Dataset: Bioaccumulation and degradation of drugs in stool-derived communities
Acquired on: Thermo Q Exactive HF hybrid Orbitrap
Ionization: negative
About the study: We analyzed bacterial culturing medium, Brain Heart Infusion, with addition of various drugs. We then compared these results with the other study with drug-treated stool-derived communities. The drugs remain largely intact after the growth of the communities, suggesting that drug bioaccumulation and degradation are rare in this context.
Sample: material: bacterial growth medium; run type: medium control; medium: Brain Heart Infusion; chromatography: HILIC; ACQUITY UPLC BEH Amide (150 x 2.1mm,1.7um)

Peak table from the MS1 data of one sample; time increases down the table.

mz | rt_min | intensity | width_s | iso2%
158.081 | 0.93 | 9.2e5 | 4 | -
150.055 | 0.93 | 8.9e5 | 2 | -
276.019 | 0.93 | 8.5e5 | 2 | -
201.076 | 0.93 | 8.1e5 | 6 | -
181.061 | 0.93 | 7.8e5 | 3 | -
239.056 | 0.93 | 7.7e5 | 3 | -
164.071 | 0.93 | 7.5e5 | 3 | -
93.045 | 0.93 | 7.3e5 | 2 | -
354.142 | 0.93 | 6.8e5 | 2 | -
258.008 | 0.93 | 6.4e5 | 6 | -
264.088 | 0.93 | 6.3e5 | 3 | -
200.056 | 0.93 | 5.9e5 | 2 | -
210.088 | 0.93 | 5.7e5 | 3 | -
164.446 | 0.93 | 5.7e5 | 3 | -
116.034 | 0.93 | 5.1e5 | 8 | -
79.956 | 0.93 | 5.0e5 | 2 | -
177.384 | 0.93 | 5.0e5 | 3 | -
129.036 | 0.93 | 4.8e5 | 2 | -
246.065 | 0.93 | 4.6e5 | 2 | -
196.061 | 0.93 | 4.4e5 | 3 | -
192.066 | 0.93 | 4.4e5 | 3 | -
127.000 | 0.93 | 4.3e5 | 3 | -
101.933 | 0.93 | 4.3e5 | 3 | -
293.034 | 0.93 | 4.2e5 | 3 | -
221.045 | 0.93 | 4.2e5 | 2 | -
178.720 | 0.93 | 4.1e5 | 4 | -
204.087 | 0.93 | 4.1e5 | 3 | -
202.108 | 0.93 | 4.0e5 | 3 | -
174.077 | 0.93 | 3.9e5 | 2 | -
207.066 | 0.93 | 3.8e5 | 2 | -
202.072 | 0.93 | 3.7e5 | 2 | -
98.006 | 0.93 | 3.4e5 | 2 | -
282.090 | 0.93 | 3.4e5 | 2 | -
407.169 | 0.93 | 3.2e5 | 2 | -
220.061 | 0.93 | 3.1e5 | 2 | -
186.040 | 0.93 | 2.9e5 | 4 | -
171.030 | 0.93 | 2.5e5 | 2 | -
387.038 | 0.93 | 2.4e5 | 2 | -
73.029 | 0.93 | 1.4e6 | 2 | -
215.092 | 0.93 | 1.4e6 | 4 | -
